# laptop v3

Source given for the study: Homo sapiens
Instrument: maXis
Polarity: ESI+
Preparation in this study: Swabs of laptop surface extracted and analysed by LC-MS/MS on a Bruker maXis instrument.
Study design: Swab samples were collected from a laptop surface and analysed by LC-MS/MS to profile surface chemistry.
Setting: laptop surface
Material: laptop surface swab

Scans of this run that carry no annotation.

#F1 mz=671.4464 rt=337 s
671.4462   999
669.3831   330
668.4278   262
669.3105   262
183.1213   247
177.0896   230
159.1151   222
259.1678   212
393.2070   210
481.2847   210
467.3057   207
511.3454   205
517.3020   205
263.1779   200
465.2813   200
557.3136   195
627.3885   192
224.0840   190

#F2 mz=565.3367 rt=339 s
563.3463   999
565.3416   825
347.2195   319
545.3118   319
545.3479   305
363.2148   288
447.2650   288
393.2140   266
251.1292   246
448.2704   235
205.1169   221
421.2643   221
227.1263   204
193.1247   201
349.1991   196
225.0881   190
367.2046   187
509.2945   187

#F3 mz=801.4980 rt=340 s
801.4971   999
799.4368   185
107.0491   156
221.1130   138
227.1606   138
345.1968   133
209.1184   129
544.4000   129
419.2448   127
301.2148   125
798.5193   125
195.1030   122
615.4134   119
319.2327   117
453.2638   116
437.2901   114
711.4586   112
185.1157   111

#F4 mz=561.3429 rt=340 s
561.3460   999
345.2033   752
559.3286   352
361.2047   326
447.2756   300
173.0966   293
227.1276   264
193.1202   245
109.1001   226
151.0741   216
107.0840   197
277.1713   188
317.2159   176
401.2369   176
246.1378   174
245.1364   169
249.1401   164
346.2112   164

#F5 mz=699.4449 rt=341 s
699.4443   999
511.3391   86
697.4141   82
681.4338   68
513.3303   50
497.3157   39
261.1712   35
227.1257   31
125.0621   30
211.1025   28
131.0838   28
225.1270   26
335.2022   26
241.1590   26
184.0736   25
503.2740   25
145.1056   24
311.2125   24

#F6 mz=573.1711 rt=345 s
573.1710   999
233.0741   95
191.1044   87
385.2316   84
571.3614   67
559.3175   57
191.1234   56
234.0751   54
250.1592   54
570.3641   52
245.1337   51
267.1252   51
227.1280   50
382.1072   50
125.0941   49
381.0933   49
365.1366   48
461.2498   48

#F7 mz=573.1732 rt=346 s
573.1731   999
571.3583   167
571.3163   102
146.1075   95
177.1304   89
191.1001   79
570.3709   79
385.2419   77
391.2413   72
233.0825   72
261.1047   71
381.0909   71
233.1164   68
371.2244   68
292.1828   67
345.2599   64
197.1330   61
333.2004   61

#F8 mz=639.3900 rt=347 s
639.3839   999
637.3848   235
125.1006   202
173.1312   202
157.1012   188
637.3235   179
636.3651   175
307.1979   172
636.3316   170
249.1009   161
184.0795   159
520.3234   159
613.3348   157
149.1032   155
527.2888   155
271.1564   152
147.0633   148
259.1427   143

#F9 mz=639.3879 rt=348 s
639.3792   999
365.1374   794
637.3582   413
366.1377   407
95.0817   325
135.1137   309
175.1139   290
121.1001   284
636.3428   268
191.0934   259
123.0819   252
225.1298   252
145.0973   246
417.2205   243
637.4037   240
298.1885   230
167.0852   211
289.1855   211

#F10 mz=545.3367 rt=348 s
545.3440   999
543.3431   502
107.0840   392
357.2313   334
117.0679   328
227.1260   299
431.2775   285
347.2199   270
228.1366   256
245.1396   253
345.2293   247
171.1035   238
527.3209   238
125.0977   235
111.0778   232
528.3508   229
373.2344   218
175.1468   212

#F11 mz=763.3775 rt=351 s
421.2313   999
321.1419   380
422.2330   259
365.1368   250
146.9798   120
423.2368   92
221.0549   83
419.2630   76
366.1372   75
761.4683   66
577.3370   61
203.0430   60
322.1453   59
209.0765   57
275.1983   52
650.3130   51
177.0959   49
171.0994   48

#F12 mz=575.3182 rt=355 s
575.3202   999
331.1887   344
573.3632   326
365.1375   207
391.2086   202
149.0977   159
125.0979   150
145.0976   142
515.2924   134
227.1302   122
366.1335   121
191.1130   112
393.2267   109
573.4160   99
174.1422   94
311.2540   93
443.2654   91
149.1277   89

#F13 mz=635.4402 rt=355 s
365.1363   999
633.3936   162
366.1357   95
175.1092   89
145.1024   88
207.1026   86
319.1952   85
295.1551   77
419.2384   76
124.9948   74
123.0844   70
273.1463   66
307.1978   64
291.1545   62
519.3249   62
295.2178   61
159.0798   61
171.1220   60

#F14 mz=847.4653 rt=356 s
847.4644   999
591.2243   201
592.2262   126
429.1703   106
497.3112   101
845.5068   93
405.1326   84
365.1319   83
685.4194   79
659.3643   77
509.3031   64
661.3764   59
184.0724   54
347.0937   52
430.1818   49
243.0867   47
366.1005   45
245.1452   43

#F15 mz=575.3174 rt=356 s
575.3179   999
573.3130   165
365.1414   157
573.4017   142
267.1201   110
331.1894   110
227.1268   90
209.0749   89
391.2004   83
167.9578   72
153.0971   70
293.1726   68
107.0849   67
191.0633   67
459.2675   63
166.9285   61
474.2278   61
159.1207   59

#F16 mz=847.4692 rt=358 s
847.4668   999
591.2191   227
592.2340   167
685.4181   144
121.0981   127
497.2991   126
211.0915   115
199.0996   113
429.1766   112
845.4314   112
523.3669   107
277.1373   104
577.3417   102
461.2735   101
193.1167   96
844.4550   96
275.2015   94
845.5117   93

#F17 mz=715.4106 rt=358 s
455.3696   999
713.4460   965
366.1409   650
527.3320   553
227.1283   548
193.1142   495
249.1474   456
171.1027   441
123.0815   427
163.1150   422
712.4370   417
347.1805   397
151.1182   388
191.0992   359
371.1653   344
133.1002   325
431.2291   320
167.0698   315

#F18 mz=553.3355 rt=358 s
553.3370   999
165.0905   552
193.1218   442
551.3528   394
245.1874   300
393.2256   299
291.1961   292
292.1971   286
227.1284   243
151.1157   195
135.0753   184
181.1218   180
166.0966   178
365.2211   171
227.1860   169
125.0931   159
409.2158   142
161.0964   138

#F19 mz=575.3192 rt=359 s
573.3975   999
575.3199   830
391.2045   405
301.1442   402
393.2194   269
227.1295   262
541.8511   262
389.2339   256
177.1283   239
435.2337   236
133.1022   226
391.2582   222
369.2245   212
573.4509   206
193.1254   202
573.3068   199
117.0699   186
209.1392   186

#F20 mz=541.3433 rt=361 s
541.3467   999
539.3552   487
261.1115   311
301.1389   183
267.1568   148
538.3334   97
265.1351   95
125.0948   71
171.1012   62
193.1183   60
401.2223   60
457.2314   60
121.0982   57
139.1102   54
246.1381   51
302.1457   50
135.0807   49
184.1297   48

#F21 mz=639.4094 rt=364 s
184.0732   999
639.4059   675
365.1343   213
124.9986   131
637.3724   119
197.1319   115
637.4149   115
185.0750   89
227.1289   85
147.0872   72
209.1226   69
366.1360   67
636.4055   64
243.1766   63
161.1297   62
409.3484   62
183.1177   61
288.1383   61

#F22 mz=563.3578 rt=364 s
563.3580   999
561.3417   192
547.3501   68
265.1465   38
102.0671   36
560.3497   36
277.1833   33
335.1597   31
235.1356   30
346.2040   30
249.1042   29
545.3865   28
419.2374   27
267.1235   27
337.2774   26
365.1209   26
291.1596   25
451.2585   24

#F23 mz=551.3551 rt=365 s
551.3546   999
549.3683   100
465.2481   97
548.3695   88
425.2123   73
107.0848   63
339.2482   61
519.3369   58
548.3151   48
163.1173   47
233.1118   46
301.1380   45
145.0231   42
335.1911   42
337.2271   42
234.0420   41
498.5655   40
533.3398   40

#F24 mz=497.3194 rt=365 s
497.3182   999
495.3338   97
227.1292   55
209.1197   48
295.1199   45
213.1562   42
135.0820   40
157.0833   38
427.3915   38
166.0792   37
334.1653   37
155.1459   37
197.0827   35
247.1150   35
403.2016   35
95.0850   34
125.1044   34
279.2795   34

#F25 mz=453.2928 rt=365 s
453.2931   999
451.3002   91
125.0977   73
435.3181   59
422.8855   58
165.0915   55
275.1960   55
450.2747   52
337.2147   52
153.0954   51
107.0840   50
323.1847   50
415.2553   49
93.1085   48
191.1155   48
277.0939   48
281.2069   48
191.0880   47

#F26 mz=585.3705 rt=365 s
585.3702   999
583.3593   98
301.1308   69
171.1043   66
583.2992   60
547.3732   50
397.3019   50
582.3816   49
287.1688   46
291.2008   45
510.8054   43
241.1003   41
391.6936   39
521.3578   39
225.1357   38
241.1467   38
330.1498   38
127.0783   38

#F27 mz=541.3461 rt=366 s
541.3453   999
539.3578   75
538.3375   59
133.0987   39
521.3465   36
245.1360   27
518.3294   26
538.8558   25
171.0967   24
227.1270   23
261.1056   23
277.1776   23
277.2177   22
249.1384   22
283.2615   22
539.3980   22
241.1560   21
102.0738   20

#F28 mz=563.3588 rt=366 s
563.3553   999
561.3396   177
560.3291   60
267.1621   54
211.0944   37
445.2528   36
265.1341   33
191.1058   31
419.2285   31
497.3101   28
375.2514   27
268.1637   27
234.2154   26
447.2929   26
507.2926   23
237.0419   23
403.2456   23
548.3555   22

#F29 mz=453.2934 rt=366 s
453.2929   999
107.0869   102
451.3027   80
168.1047   48
133.9612   44
371.2320   41
264.1606   40
382.3365   40
177.1330   38
125.0934   37
161.0541   37
111.0426   35
306.1839   35
368.8871   35
93.1145   34
123.1173   34
201.1739   34
341.2214   34

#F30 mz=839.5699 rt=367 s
839.5692   999
184.0694   61
837.4933   43
837.5073   34
823.5794   32
837.5496   32
221.1172   29
95.0876   25
487.2678   25
211.0932   22
121.0992   22
836.6967   21
469.2740   20
403.2399   20
305.1757   19
567.1774   19
836.5458   19
457.2972   19

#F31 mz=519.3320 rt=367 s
519.3319   999
517.3788   98
245.1365   55
227.1241   48
311.2589   42
516.3740   32
171.1037   29
319.2168   27
481.3513   27
277.1867   22
125.0924   22
153.0874   21
104.1029   21
228.1266   21
499.3585   19
419.2760   18
516.3273   18
225.1062   18

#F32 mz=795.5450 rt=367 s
795.5432   999
184.0746   28
793.4547   27
793.5183   24
133.1064   23
165.0876   23
153.0849   20
163.1115   20
227.1323   20
184.1025   18
792.4571   18
303.1540   17
497.2834   17
309.1787   17
791.4164   16
321.2053   16
471.4305   15
158.0726   15

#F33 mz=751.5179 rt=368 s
751.5186   999
749.4402   45
453.2905   18
171.0996   17
275.1994   17
265.1459   17
747.4362   17
367.2071   17
353.1826   16
748.4608   16
123.1152   15
133.1041   15
267.1190   14
131.0816   14
623.3480   14
727.4164   14
215.1351   13
291.1879   13

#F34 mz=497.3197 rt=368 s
497.3200   999
205.1191   23
494.3089   22
135.0821   20
149.0579   19
231.2094   19
217.1438   18
337.2674   16
245.1435   16
495.3099   15
111.0735   15
353.7125   14
279.2332   14
173.1358   13
225.1271   13
481.3752   13
158.0751   13
179.0730   13

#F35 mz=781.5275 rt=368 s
781.5235   999
779.4582   280
779.4232   217
227.1298   141
125.0956   117
184.0745   117
651.3436   103
593.3170   93
109.0645   92
249.1055   88
299.1304   87
778.4454   86
151.0350   85
393.2221   80
209.1270   79
749.0925   77
136.8278   76
305.2279   76

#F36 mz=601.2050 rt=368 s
601.2032   999
381.0944   331
233.0782   322
479.1653   158
234.0813   79
163.0753   76
133.1019   71
382.0941   69
421.1310   69
105.0344   57
599.3469   53
599.4133   50
480.1584   50
123.0822   48
261.1101   47
233.1169   46
158.0427   41
319.1973   40

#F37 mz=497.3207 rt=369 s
497.3204   999
494.3125   26
495.2759   22
430.3406   15
483.1296   14
251.0981   14
243.1442   14
495.3117   14
175.1013   13
184.0822   13
336.2372   13
165.0994   13
217.1502   13
199.1261   13
304.9677   13
133.1019   13
439.2510   13
407.2210   12

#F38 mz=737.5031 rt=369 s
737.5004   999
735.4286   177
184.0723   88
733.4691   83
267.1293   81
423.2338   80
117.0708   78
237.1199   76
293.2070   71
415.2212   71
577.3223   69
227.1351   66
171.0983   65
439.2321   61
734.4990   60
733.3995   60
734.4326   58
149.0928   56

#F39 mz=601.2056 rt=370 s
601.2041   999
233.0777   345
381.0936   325
479.1664   266
382.0981   65
261.1077   53
105.0328   52
480.1630   51
173.1360   50
234.0836   50
107.0822   49
599.3588   48
563.3548   42
171.0405   41
105.0669   40
157.0249   40
421.1484   38
171.0986   38

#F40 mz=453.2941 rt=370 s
453.2942   999
451.3111   38
157.0993   22
450.2972   20
151.0107   19
157.0818   19
275.1218   17
276.0229   17
154.1004   16
47.0099   16
201.1717   16
261.2312   16
149.0937   15
153.1097   15
187.1125   15
193.1216   15
207.1366   15
245.0318   15

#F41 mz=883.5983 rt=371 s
883.5980   999
881.5389   26
121.0992   20
119.0882   19
155.1017   18
147.1190   18
227.1289   17
273.1825   17
97.0877   15
197.1152   14
209.1182   14
481.8937   14
880.5159   14
451.2894   14
109.1041   14
413.2626   14
751.5316   14
175.0768   13

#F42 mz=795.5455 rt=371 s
795.5432   999
793.5121   30
793.4728   26
363.2109   21
172.0806   20
209.1143   18
266.1944   17
175.1487   15
167.1035   14
467.2597   14
459.2362   14
362.2571   13
475.2641   13
319.1986   13
249.1149   13
245.1393   12
381.1871   12
143.0830   12

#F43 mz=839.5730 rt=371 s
839.5714   999
837.4779   24
837.4606   18
835.5187   16
133.1046   13
837.5442   12
191.1016   12
601.3512   12
171.1001   11
203.0983   11
837.4996   11
184.0724   11
353.2108   11
836.5564   11
321.2117   10
479.2940   10
151.1145   10
175.1515   10

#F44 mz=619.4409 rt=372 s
619.4394   999
617.4224   17
617.3767   16
199.0899   15
107.0864   15
195.1006   13
463.2706   13
616.7341   12
403.2986   11
504.3333   11
599.4056   11
484.2323   10
205.1594   10
601.3622   10
138.1013   10
543.3516   10
207.1223   9
343.9053   9

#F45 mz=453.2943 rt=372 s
453.2953   999
451.2988   40
451.3401   33
331.2066   23
239.2827   21
197.1363   21
239.1197   21
450.2852   21
107.0823   20
139.0704   19
146.0910   19
285.2188   19
105.0691   19
133.0861   19
176.0580   19
195.1034   19
261.7202   19
178.1618   18

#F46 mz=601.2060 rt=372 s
601.2068   999
233.0805   384
381.0914   210
479.1685   175
599.3420   160
599.3705   150
133.0988   141
193.1142   137
317.1685   131
105.0744   122
480.1731   116
489.3083   109
598.4120   109
365.1451   103
343.1976   94
393.2468   94
443.2861   94
563.3683   94

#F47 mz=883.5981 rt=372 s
883.5990   999
881.5214   43
881.5822   32
125.0938   31
880.5439   30
159.1170   28
227.1313   28
445.2440   28
796.5295   26
295.1651   25
547.3654   24
184.0765   23
879.5083   23
97.0270   23
675.4421   23
545.3041   21
881.6497   21
203.1365   20

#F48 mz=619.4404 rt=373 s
619.4407   999
321.2403   24
617.4018   17
319.2259   14
603.3840   13
166.0798   12
518.8202   12
171.1178   12
197.1308   12
193.1227   12
157.0999   11
317.1815   11
245.0695   11
437.2399   11
309.1846   11
337.1997   10
226.1613   10
594.2664   10

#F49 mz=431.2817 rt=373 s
431.2815   999
429.3219   53
271.2060   45
177.1071   41
317.2151   37
112.0905   37
428.1456   35
131.1728   33
411.3659   33
179.1335   32
239.1824   32
293.2179   32
295.2474   32
372.0919   31
73.0980   31
173.1416   31
163.1102   29
160.0795   28

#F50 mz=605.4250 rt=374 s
605.4185   999
603.3831   183
123.1177   114
145.1042   102
151.1136   95
123.0780   90
353.2425   76
487.3006   72
261.1091   71
163.0366   69
350.1696   69
309.1881   67
311.2510   66
207.1324   65
147.0823   64
194.1299   63
415.3234   63
359.2664   62

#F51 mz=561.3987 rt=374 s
561.3978   999
547.3509   73
91.0537   70
559.3427   65
159.1163   63
547.3775   61
227.1290   54
435.2265   52
409.2826   42
187.1534   40
363.2069   40
449.4033   40
56.9513   40
175.1032   40
121.0962   39
119.0804   38
128.1141   38
351.2054   38

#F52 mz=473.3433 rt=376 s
473.3441   999
471.3035   26
109.0643   25
121.1044   24
467.6682   23
163.9232   22
116.0358   22
471.3420   21
287.8412   21
131.0791   20
234.1665   20
161.1347   20
297.1832   20
173.1068   20
185.7897   20
201.1427   20
241.1619   20
105.0702   19

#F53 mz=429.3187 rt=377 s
429.3191   999
360.2115   32
109.0623   30
301.1799   29
185.1317   27
303.2367   27
127.0378   26
117.0705   26
323.6888   26
105.0696   25
279.1896   25
171.1221   25
171.9289   25
385.2657   24
205.9285   23
218.1553   23
271.1283   23
387.2628   23

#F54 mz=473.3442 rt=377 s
473.3463   999
107.0840   135
159.1247   111
471.3412   109
178.1304   106
165.0923   90
177.1699   90
275.1739   87
147.1187   85
105.0700   84
119.0811   82
185.1398   82
149.1006   79
177.1197   79
196.1123   79
323.2239   79
283.1006   78
211.1778   76

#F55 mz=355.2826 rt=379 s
355.2805   999
200.2419   83
227.0563   80
111.0444   66
219.8775   62
96.9076   60
308.1084   60
195.0673   59
211.0716   59
107.0473   57
251.1646   57
266.1038   53
340.2789   53
211.0225   51
339.1134   51
165.0204   50
317.2078   50
153.0089   48

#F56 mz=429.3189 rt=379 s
429.3206   999
427.3557   130
187.1534   113
253.1971   104
239.1105   102
122.0718   97
253.1476   95
185.1404   93
427.2998   93
327.1638   88
186.1428   86
145.0618   81
297.1465   81
137.0238   79
247.1782   79
172.1172   76
175.1120   76
246.1476   76

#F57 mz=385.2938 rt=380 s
385.2934   999
95.0839   166
165.1328   166
178.2095   163
216.1926   160
61.9861   152
98.9857   149
361.2210   138
151.0621   132
135.0847   129
109.0626   123
147.1191   121
152.0070   121
250.9565   121
277.0945   121
295.1411   115
373.3392   112
165.0714   109

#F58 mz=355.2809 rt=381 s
355.2823   999
121.0606   135
227.0463   107
326.0039   87
261.0698   84
95.0449   77
177.0535   77
151.9673   76
166.0867   71
223.0164   71
175.0193   69
303.1535   69
177.0296   67
261.2594   67
353.2223   66
147.1114   64
153.0158   64
353.2671   64

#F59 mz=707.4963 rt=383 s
707.4896   999
184.0706   37
705.4309   33
705.4662   28
355.2827   23
119.0844   16
317.1710   16
325.1937   16
408.2266   14
171.0972   13
519.3486   13
487.3727   13
547.3661   12
167.1030   12
291.1986   12
521.3268   12
155.1012   12
193.1191   12

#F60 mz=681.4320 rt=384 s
681.4350   999
679.4274   485
678.4493   331
678.4795   314
677.4568   299
171.1022   240
493.3393   230
477.3272   183
211.0980   180
351.2551   173
345.2593   161
355.2859   161
426.2415   158
491.3347   158
661.4293   148
357.2705   146
287.1066   143
401.2518   141
